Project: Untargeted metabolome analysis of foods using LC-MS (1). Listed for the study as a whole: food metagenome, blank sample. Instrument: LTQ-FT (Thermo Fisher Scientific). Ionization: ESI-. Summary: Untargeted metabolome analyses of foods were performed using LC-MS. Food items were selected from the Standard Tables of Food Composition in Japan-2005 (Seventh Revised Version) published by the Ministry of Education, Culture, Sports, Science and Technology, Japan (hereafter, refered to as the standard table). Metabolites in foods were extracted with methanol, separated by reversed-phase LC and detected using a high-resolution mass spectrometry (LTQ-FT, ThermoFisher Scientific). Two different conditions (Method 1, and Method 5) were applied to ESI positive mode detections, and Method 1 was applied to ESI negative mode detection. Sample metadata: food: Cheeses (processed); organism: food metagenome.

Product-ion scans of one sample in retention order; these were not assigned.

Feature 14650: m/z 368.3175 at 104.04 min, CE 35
strong (>30%): 130.017
medium (5-30%): 311.323 131.096 351.240
weak (<5%): 306.969

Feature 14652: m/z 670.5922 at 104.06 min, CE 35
strong (>30%): 623.817
medium (5-30%): 624.888 633.798 634.866 653.848 388.290 651.663 403.120 544.285 627.411 578.715 602.372 580.683
weak (<5%): 598.542 339.996 278.798 534.397 610.451 357.396 355.156 613.827 652.701 564.570 595.792 432.435 526.783 567.780 390.263

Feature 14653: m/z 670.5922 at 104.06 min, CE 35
strong (>30%): 653.184 635.771 624.503 654.551 599.553 569.669 653.798 472.235 611.617
medium (5-30%): 546.720 597.480 267.065 471.252 625.499 558.272 542.453 340.277 656.679 496.842 614.992 387.069 389.803 589.518 370.165 575.769 557.279 617.552 278.094

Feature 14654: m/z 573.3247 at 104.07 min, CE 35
strong (>30%): 519.447
weak (<5%): 537.381

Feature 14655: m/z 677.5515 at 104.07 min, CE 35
strong (>30%): 661.683 660.836 643.504
medium (5-30%): 616.910 619.803 551.443 611.572 521.730 621.399 645.670 625.622 595.655 664.910 641.409 379.211 603.059 348.413 363.264 227.133 511.169 277.283 562.711 591.436 630.957 564.560 635.518 491.503 534.154

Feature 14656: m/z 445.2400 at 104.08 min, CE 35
strong (>30%): 381.206 385.153 388.444 401.233 407.337 336.912 426.701 389.441 427.376 259.101 235.255 383.386 357.389
medium (5-30%): 354.395 390.712 408.378 409.422 149.130 330.042 342.372 355.038 265.279 199.192 305.293 165.109 413.191 277.335 255.140

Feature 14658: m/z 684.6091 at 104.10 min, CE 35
strong (>30%): 637.736
medium (5-30%): 667.483 636.613 647.577 638.741 596.458 387.289 591.068 639.694 353.245 570.603 633.780 621.706 295.329 571.830 498.226 623.816 612.520 616.016 327.138 577.762 665.678 354.098 556.413 627.386 630.379
weak (<5%): 648.626 454.489

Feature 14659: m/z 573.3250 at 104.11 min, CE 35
strong (>30%): 519.405
weak (<5%): 555.483 536.917

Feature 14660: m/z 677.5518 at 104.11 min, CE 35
strong (>30%): 661.622
medium (5-30%): 643.375 619.544 617.720 633.493 649.540 585.271 621.359 635.161 625.454 509.838 415.026 395.672 644.668 273.290 605.666 634.296 407.426
weak (<5%): 323.139 411.218 438.276 615.288 623.464 575.545 413.456 662.728 591.638 449.456

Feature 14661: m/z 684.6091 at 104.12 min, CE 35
strong (>30%): 667.511 649.447
medium (5-30%): 373.280 648.586 625.615 653.457 651.651 668.701 606.103 600.669 505.789 537.968 571.636 449.731 631.418 670.378 627.356 569.663 616.910 411.157 669.419 641.743 611.258 523.838 511.579 628.542 467.838 618.681

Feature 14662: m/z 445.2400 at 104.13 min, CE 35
strong (>30%): 380.911 427.214 387.357 388.681 339.334 400.978 353.892 408.249 401.757 409.348 417.482 328.915 407.247 297.313 399.449 383.110 353.194 363.405
medium (5-30%): 259.056 303.086 364.112 253.115 426.498 365.429 327.709 369.702 269.241 373.165

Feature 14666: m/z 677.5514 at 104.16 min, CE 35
strong (>30%): 661.648 616.874 619.166 643.599 641.359 621.447 625.379
medium (5-30%): 503.297 660.836 651.878 605.799 630.780 598.592 634.747 583.774 271.274 291.049 623.556 633.549 319.131 620.704 341.027 553.652 241.128 613.709 517.274 379.189 463.755

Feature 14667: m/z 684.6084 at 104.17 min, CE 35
strong (>30%): 667.527 649.408 631.169
medium (5-30%): 631.950 648.023 351.168 641.613 647.030 388.938 537.979 404.289 569.202 639.192 383.009 551.505 430.297 669.303 599.966 624.294 415.415 541.065 595.463 341.280 605.303 374.900
weak (<5%): 638.352 618.225 395.457

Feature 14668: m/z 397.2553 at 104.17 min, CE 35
strong (>30%): 379.281 339.341 343.364 325.333
medium (5-30%): 353.341 361.298 329.348 317.056 195.224 337.418 298.940 367.665 237.280
weak (<5%): 352.272 377.329 323.356 354.194 382.267 312.280 344.823 342.167 257.246 311.327 359.274 289.275 255.067 207.260 309.373

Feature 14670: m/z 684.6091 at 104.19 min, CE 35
strong (>30%): 637.597 638.477 666.444 639.447 648.201 641.545
medium (5-30%): 665.394 524.618 304.954 433.448 667.556 602.553 568.853 669.607 635.542 630.676 343.179 566.359 668.161 572.428 451.853 222.173 623.438 584.665 298.988 333.999 517.384 582.341

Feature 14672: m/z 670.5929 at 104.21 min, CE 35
strong (>30%): 654.494 628.890
medium (5-30%): 486.513 635.845 520.336 581.299 596.565 598.582 355.333 653.685 498.121 219.211 435.096 499.228 634.546 629.536 636.638 455.708 524.902 425.475 626.646 618.560 366.383 417.653 237.012 604.558 608.870 616.960

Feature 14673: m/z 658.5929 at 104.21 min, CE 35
strong (>30%): 640.389 622.296
medium (5-30%): 641.719 642.568 570.692 404.106 599.056 643.496 302.321 427.262 390.460 286.268 403.126 499.594 626.555 606.425 405.153 612.674 428.694 597.451 620.820 220.145 356.133
weak (<5%): 602.553 520.745 614.549 388.352 387.456

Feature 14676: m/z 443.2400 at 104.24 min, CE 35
strong (>30%): 387.382 407.339 399.237 353.320 425.382 355.187 424.270
medium (5-30%): 369.378 385.125 388.402 389.355 364.429 335.143 339.263 243.128 199.073 383.229 381.317 367.368 325.326 402.375 351.220 398.041 382.359 373.097 321.359 235.134 427.443

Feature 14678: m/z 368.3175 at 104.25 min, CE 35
strong (>30%): 130.072
weak (<5%): 300.330 310.271 349.914 311.321 257.116 254.153

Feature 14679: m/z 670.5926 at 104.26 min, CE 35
strong (>30%): 654.549 433.403 560.319 604.471
medium (5-30%): 636.062 625.871 655.589 541.654 567.738 524.553 656.655 626.568 552.475 417.700 628.392 653.562 643.785 578.767 212.047 629.251 410.399 615.410 378.137 593.843 564.077 434.407 598.485 394.307

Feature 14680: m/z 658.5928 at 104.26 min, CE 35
strong (>30%): 640.456 643.500
medium (5-30%): 642.449 641.295 601.673 622.554 421.916 493.343 600.690 629.984 480.874 604.560 529.918 540.218 423.403 404.898 532.572 556.077 400.399 399.146 595.333 580.315 607.556 263.796
weak (<5%): 482.455 599.565 368.223 390.249

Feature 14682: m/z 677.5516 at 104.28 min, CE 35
strong (>30%): 659.674 615.805 633.717
medium (5-30%): 641.658 327.383 530.133 631.651 379.269 591.907 615.043 298.839 660.522 427.301 357.819 658.997 533.560 298.203 640.306 269.218
weak (<5%): 580.418 616.883 613.202 619.733 622.649 528.784 623.547 605.653 329.366

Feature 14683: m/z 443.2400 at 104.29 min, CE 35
strong (>30%): 387.376 407.350 363.313 425.433 353.344
medium (5-30%): 424.319 388.408 383.293 399.321 389.299 285.177 355.364 397.351 251.285 409.449 295.221 315.184 382.427 142.967 309.354 427.347 340.972 259.261 364.415 396.454 339.652 398.484 183.075

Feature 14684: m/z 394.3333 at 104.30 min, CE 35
strong (>30%): 129.975
weak (<5%): 309.340 376.391

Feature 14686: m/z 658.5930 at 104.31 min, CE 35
strong (>30%): 640.463 642.410 641.371
medium (5-30%): 622.253 404.203 405.126 542.276 601.610 590.661 597.531 588.665 612.200 355.349 537.624 613.662 643.436 403.327 487.388 614.639 223.187 622.966 557.614 544.577 606.538 617.283 564.175 281.331 524.530

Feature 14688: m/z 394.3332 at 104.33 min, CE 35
strong (>30%): 129.988
medium (5-30%): 350.384
weak (<5%): 309.279

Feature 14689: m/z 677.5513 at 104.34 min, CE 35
strong (>30%): 615.656 659.664 641.121 631.633
medium (5-30%): 659.029 327.345 633.868 418.239 660.621 477.186 452.245 593.407 578.498 620.791 617.782 253.166 619.750 623.558 551.296 605.280 571.621 466.149 639.137 520.466 614.659 363.326 465.384 450.282

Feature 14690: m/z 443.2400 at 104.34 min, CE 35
strong (>30%): 387.439 363.432 425.396 407.348 353.368 398.344 389.376 424.386 335.333
medium (5-30%): 362.816 396.244 427.479 158.962 382.452 357.428 381.387 388.390 283.180 361.339 405.878 380.448 391.389 213.121 325.102 317.169 261.120 343.390 414.351

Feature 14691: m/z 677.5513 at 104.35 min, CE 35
strong (>30%): 659.708 615.640 633.768 616.938 660.764
medium (5-30%): 624.495 640.366 642.243 573.059 449.676 506.254 606.659 597.424 617.900 626.474 598.900 469.553 592.019 631.833 611.434 583.700 610.717 604.799 663.335 661.629 290.196 578.683 590.150

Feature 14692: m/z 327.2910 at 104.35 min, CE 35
strong (>30%): 281.336 253.314 309.359
medium (5-30%): 283.353
weak (<5%): 199.049 185.097 213.086 291.144

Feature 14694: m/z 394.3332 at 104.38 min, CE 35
strong (>30%): 130.037
weak (<5%): 376.108 309.366

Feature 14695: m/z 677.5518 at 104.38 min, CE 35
strong (>30%): 659.628 615.682 633.681
medium (5-30%): 603.756 631.551 641.493 609.656 634.563 621.592 619.547 597.679 535.222 591.992 638.131 645.637 578.382 475.281 353.195 618.051 409.427
weak (<5%): 491.324 307.674 435.264 347.115 463.422 452.193 379.213 215.000

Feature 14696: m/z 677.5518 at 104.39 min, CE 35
strong (>30%): 659.613 615.879 661.065 616.782
medium (5-30%): 620.013 632.200 634.689 618.821 394.364 487.346 591.517 661.820 635.590 588.853 340.366 590.855 626.609 347.416 297.314 596.660 523.371 433.347 642.321 607.866 598.961 470.103 407.234 493.533

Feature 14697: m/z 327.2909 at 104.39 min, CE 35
strong (>30%): 309.251 239.224
medium (5-30%): 184.877 283.251 307.337 255.250
weak (<5%): 199.076 311.383 186.168 299.241 309.991 267.115 249.193 284.246 209.131 287.225 223.043 247.000 273.116 300.223

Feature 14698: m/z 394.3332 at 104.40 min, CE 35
strong (>30%): 130.073 327.333
medium (5-30%): 131.039 350.409 377.280
weak (<5%): 337.360 359.164 205.131 375.889 333.330 349.367

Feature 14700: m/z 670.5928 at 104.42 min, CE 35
strong (>30%): 623.706 624.699
medium (5-30%): 653.780 634.518 602.463 652.658 453.070 651.894 626.561 611.476 610.714 471.413
weak (<5%): 582.962 603.577 655.794 640.247 621.634 452.360 622.571 325.383 450.803 415.437 607.093 387.367 537.346 509.379 319.049 493.768

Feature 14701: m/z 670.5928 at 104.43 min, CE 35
strong (>30%): 624.711 653.604 635.345 627.216 614.937 625.623 655.994 339.210
medium (5-30%): 617.496 628.151 613.433 633.421 371.300 451.493 309.193 369.227 299.289 535.224 607.482 301.351 609.737 519.461 327.351 326.061 408.377 435.038 396.071 311.140

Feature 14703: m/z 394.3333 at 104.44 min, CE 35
strong (>30%): 130.015 327.352
medium (5-30%): 130.987 350.379
weak (<5%): 377.289 359.041 307.264 323.372 195.110 311.335 336.865 333.377

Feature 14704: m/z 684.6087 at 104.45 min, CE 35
strong (>30%): 667.263 648.993 625.342 553.709 431.506
medium (5-30%): 611.690 641.746 668.363 617.412 631.595 434.015 595.572 613.666 491.848 610.783 624.180 257.075 481.819 541.524 669.531 246.758 211.854 544.621 381.951 647.144 543.355 579.569 533.534

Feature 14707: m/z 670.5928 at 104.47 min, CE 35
strong (>30%): 635.323 625.169 653.861 624.253 455.079
medium (5-30%): 499.362 457.094 597.464 410.180 633.519 340.689 627.548 541.421 527.356 553.457 321.343 643.826 607.990 644.705 529.529 569.891 656.634 595.174 642.247 609.665 559.525 643.154 445.462

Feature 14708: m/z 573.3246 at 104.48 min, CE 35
strong (>30%): 519.530
weak (<5%): 555.497 554.653

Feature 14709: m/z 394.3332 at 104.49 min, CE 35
strong (>30%): 130.015 327.319
medium (5-30%): 131.115 377.326
weak (<5%): 359.169 337.232 311.329 321.379 323.294 367.371 255.205 335.340 331.027 212.900

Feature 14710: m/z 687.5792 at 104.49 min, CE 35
strong (>30%): 641.666
weak (<5%): 660.920 651.634 649.305 643.655 550.985 422.389 672.001 605.333 433.381 619.195 645.572 541.891 587.664

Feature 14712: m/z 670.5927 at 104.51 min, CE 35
strong (>30%): 623.616
medium (5-30%): 624.569 634.050 405.759 634.708 602.455 653.772 611.565 451.986 652.653
weak (<5%): 524.357 522.401 626.743 594.341 632.648 655.318 625.851 580.603 453.043 643.563 387.263 538.524 534.411 454.144 521.218 417.259 628.876 606.905

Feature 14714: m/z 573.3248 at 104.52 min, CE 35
strong (>30%): 519.453
weak (<5%): 555.516 554.539 537.163 505.143

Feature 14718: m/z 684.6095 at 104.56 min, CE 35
strong (>30%): 637.579 648.644 666.246 638.702 667.820 616.955 640.566 515.259
medium (5-30%): 646.631 537.396 635.888 385.375 615.679 229.044 431.229 625.814 627.215 448.774 459.498 420.452 354.140 388.656 585.543 353.351 275.175 650.284 513.579 629.410

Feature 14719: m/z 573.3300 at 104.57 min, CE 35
strong (>30%): 519.441
weak (<5%): 555.518 537.488

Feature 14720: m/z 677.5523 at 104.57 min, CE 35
strong (>30%): 661.665 643.452
medium (5-30%): 616.730 635.166 660.779 508.043 621.690 567.544 591.399 633.062 427.667 626.560 441.394 401.103 509.817 577.550 625.599 507.295 662.845 646.006 607.594 617.839 603.654 630.986 623.408 461.523 399.373 387.396

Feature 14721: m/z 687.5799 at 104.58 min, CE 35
strong (>30%): 641.708
medium (5-30%): 669.884
weak (<5%): 649.619 281.324 651.378 405.263 619.639 627.495 414.659 451.203 505.788 625.743 603.293 423.296

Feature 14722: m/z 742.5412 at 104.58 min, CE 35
strong (>30%): 281.353
medium (5-30%): 279.298 706.132 412.236 478.554 307.369
weak (<5%): 698.761 724.710 480.106 639.039 387.242 658.461 673.952 686.051 688.476 572.279 477.772 707.251 656.600 406.418 420.307 681.636 626.148

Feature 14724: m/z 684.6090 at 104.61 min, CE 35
strong (>30%): 637.758 666.592 638.815 648.382
medium (5-30%): 389.200 667.727 447.218 622.223 593.667 630.429 668.556 539.557 627.969 525.559 599.949 640.934 454.043 449.377 260.006 669.629 388.247 349.198 656.875 352.828 623.593
weak (<5%): 436.536 467.534 654.684
